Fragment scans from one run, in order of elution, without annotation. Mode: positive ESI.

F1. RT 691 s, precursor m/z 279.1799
- 50-100%: 145.1010, 159.1178, 201.1635
- 15-50%: 81.0700, 93.0703, 95.0865, 105.0694, 107.0853, 109.1025, 117.0683, 119.0860, 131.0875, 133.1021, 173.1338

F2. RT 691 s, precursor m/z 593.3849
- 50-100%: 201.1643, 279.1953
- 15-50%: 219.1742, 261.1853
- 0-15%: 145.1023, 159.1190, 175.1475, 202.1668, 220.1757, 262.1883, 280.1989

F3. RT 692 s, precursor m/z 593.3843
- 50-100%: 201.1639, 279.1964
- 15-50%: 219.1740, 261.1860, 280.1987
- 0-15%: 95.0861, 145.1020, 159.1166, 202.1675, 220.1786, 262.1895

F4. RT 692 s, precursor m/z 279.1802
- 50-100%: 145.1011, 159.1167, 201.1638
- 15-50%: 81.0702, 93.0701, 95.0864, 105.0698, 107.0855, 109.1006, 117.0702, 119.0864, 121.1034, 131.0850, 133.1017

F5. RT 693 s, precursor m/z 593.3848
- 50-100%: 201.1642, 279.1958
- 15-50%: 202.1672, 219.1752, 261.1853
- 0-15%: 119.0852, 145.1011, 159.1167, 175.1484, 220.1756, 262.1879, 280.1978

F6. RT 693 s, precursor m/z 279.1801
- 50-100%: 145.1018, 159.1170, 201.1640
- 15-50%: 81.0700, 91.0553, 93.0696, 95.0864, 105.0707, 107.0856, 119.0860, 121.1013, 131.0857, 133.1007, 135.1187

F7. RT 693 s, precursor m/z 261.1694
- 50-100%: 145.1013
- 15-50%: 95.0856, 105.0704, 117.0700, 119.0860, 131.0856, 159.1173, 201.1637
- 0-15%: 81.0696, 91.0554, 93.0706, 133.1008, 146.1047, 173.1317

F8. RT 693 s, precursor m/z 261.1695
- 50-100%: 145.1016
- 15-50%: 95.0861, 105.0699, 117.0696, 119.0855, 131.0854, 159.1164, 201.1649
- 0-15%: 81.0705, 91.0547, 93.0698, 107.0855, 133.1000, 173.1329

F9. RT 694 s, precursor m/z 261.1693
- 50-100%: 145.1015
- 15-50%: 91.0540, 95.0857, 105.0696, 117.0699, 119.0859, 131.0853, 159.1170, 201.1633
- 0-15%: 81.0696, 93.0707, 107.0863, 133.1014, 173.1313

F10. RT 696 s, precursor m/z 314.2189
- 50-100%: 201.1642
- 15-50%: 145.1020, 159.1169, 202.1672
- 0-15%: 93.0709, 95.0874, 105.0698, 107.0861, 109.1004, 119.0861, 131.0842, 146.1024, 219.1743, 261.1849

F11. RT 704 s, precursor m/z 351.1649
- 50-100%: 185.1317, 213.1273, 231.1374
- 15-50%: 81.0701, 143.0845, 151.0761, 170.1113, 171.0842, 175.0728, 189.0900
- 0-15%: 161.0972, 186.1338, 203.1469, 232.1381

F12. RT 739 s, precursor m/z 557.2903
- 50-100%: 215.1437
- 15-50%: 173.0990, 175.1117, 216.1461, 233.1552, 251.1628
- 0-15%: 135.1011, 159.0852, 161.0954, 174.1030, 176.1232, 177.0914, 217.1539, 234.1794

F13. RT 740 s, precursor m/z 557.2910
- 50-100%: 215.1436
- 15-50%: 173.1006, 233.1557
- 0-15%: 109.0736, 159.0804, 159.1108, 161.0933, 174.0986, 175.1110, 177.0953, 216.1485, 234.1591, 251.1674, 252.1917

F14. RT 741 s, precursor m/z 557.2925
- 50-100%: 215.1437
- 15-50%: 173.0957, 175.1091, 216.1409, 233.1519
- 0-15%: 149.0932, 161.0967, 162.1410, 175.1476, 176.1154, 177.0927, 187.1468, 245.1164, 251.1611

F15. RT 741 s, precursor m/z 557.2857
- 50-100%: 215.1438
- 15-50%: 161.0955, 173.0931, 216.1471, 233.1537
- 0-15%: 95.0653, 135.0785, 175.1099, 177.0935, 178.1013, 187.1111, 234.1612, 251.1631, 252.1695

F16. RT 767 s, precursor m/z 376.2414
- 50-100%: 292.1969, 293.1854, 302.1931
- 15-50%: 203.1605, 209.2565, 303.2000

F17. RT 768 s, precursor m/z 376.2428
- 50-100%: 292.2027, 302.1864
- 15-50%: 209.1331, 293.1908, 294.1908, 302.2346, 303.2117, 358.2736
- 0-15%: 343.2562

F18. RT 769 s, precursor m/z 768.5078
- 50-100%: 376.2625, 393.2852
- 15-50%: 377.2640, 394.2801
- 0-15%: 178.1067, 378.2874, 450.3624, 731.4584

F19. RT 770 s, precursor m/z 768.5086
- 50-100%: 376.2589, 393.2875
- 15-50%: 377.2594, 394.2848
- 0-15%: 315.1609, 378.3409, 395.2845, 492.7450

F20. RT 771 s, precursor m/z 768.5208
- 50-100%: 376.2609, 393.2853
- 15-50%: 377.2615, 394.2841
- 0-15%: 199.1426, 262.1183, 376.4168, 378.2883, 395.2957, 403.9356, 466.2817

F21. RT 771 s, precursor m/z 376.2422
- 50-100%: 292.2015, 302.1865
- 15-50%: 209.1313, 293.1898, 303.1922, 358.2498
- 0-15%: 210.1188, 218.1263, 219.1124, 275.1743, 294.1938, 359.2609

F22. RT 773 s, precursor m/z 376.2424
- 50-100%: 292.2017, 293.1880, 302.1862
- 15-50%: 209.1316, 294.1889, 303.1876, 358.2493
- 0-15%: 208.1465, 218.1308, 219.1108, 275.1712, 276.1766, 304.1860, 359.2585

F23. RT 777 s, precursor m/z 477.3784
- 50-100%: 203.1813, 221.1892
- 15-50%: 147.1162, 204.1860, 222.1945
- 0-15%: 81.0669, 95.0851, 105.0701, 107.0889, 109.0999, 119.0826, 121.0962, 161.1302, 163.1461

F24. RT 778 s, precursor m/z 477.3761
- 50-100%: 203.1806, 221.1898
- 15-50%: 95.0868, 147.1189, 222.1949
- 0-15%: 81.0713, 107.0827, 109.0989, 121.1022, 133.1002, 148.1239, 161.1326, 161.1560, 204.1825

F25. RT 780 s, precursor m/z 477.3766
- 50-100%: 147.1169, 203.1803, 221.1907
- 0-15%: 95.0855, 105.0709, 107.0838, 109.1008, 119.0865, 121.1002, 123.1199, 148.1199, 161.1334, 204.1828, 222.1919

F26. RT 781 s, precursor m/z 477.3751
- 50-100%: 147.1170, 203.1794, 221.1904
- 15-50%: 204.1830
- 0-15%: 95.0863, 105.0715, 107.0861, 109.1006, 119.0880, 121.1001, 133.1030, 148.1199, 161.1318, 222.1934

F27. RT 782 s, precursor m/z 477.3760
- 50-100%: 147.1175, 203.1802, 221.1900
- 15-50%: 204.1825
- 0-15%: 95.0847, 107.0872, 109.1015, 119.0858, 121.0988, 123.1202, 133.1032, 148.1208, 161.1346, 222.1910

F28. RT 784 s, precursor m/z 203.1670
- 50-100%: 67.0537, 81.0696, 91.0536, 95.0860, 105.0706, 109.1019, 119.0863, 147.1156
- 15-50%: 69.0683, 79.0549, 93.0703, 107.0863, 121.1009, 133.1003

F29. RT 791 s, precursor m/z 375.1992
- 50-100%: 67.0530, 83.0506, 95.0485, 201.1290, 302.1875
- 15-50%: 121.0928, 177.1185, 191.1443, 192.1451, 197.1042, 209.1348, 292.1957, 293.1841

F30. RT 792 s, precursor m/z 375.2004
- 50-100%: 83.0474, 95.0514
- 15-50%: 67.0553, 133.1012, 177.1266, 182.0030, 192.1422, 201.1278, 209.1302, 292.2045, 293.1870, 302.1940, 315.1989
- 0-15%: 202.1356

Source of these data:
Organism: Eremophila scoparia
Instrument: micrOTOF-Q II
Study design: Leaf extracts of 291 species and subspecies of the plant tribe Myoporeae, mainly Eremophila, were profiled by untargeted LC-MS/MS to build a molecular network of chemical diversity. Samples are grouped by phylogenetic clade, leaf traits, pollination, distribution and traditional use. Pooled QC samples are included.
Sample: material: leaf extract; setting: eremean; phylogenetic clade: h3
Data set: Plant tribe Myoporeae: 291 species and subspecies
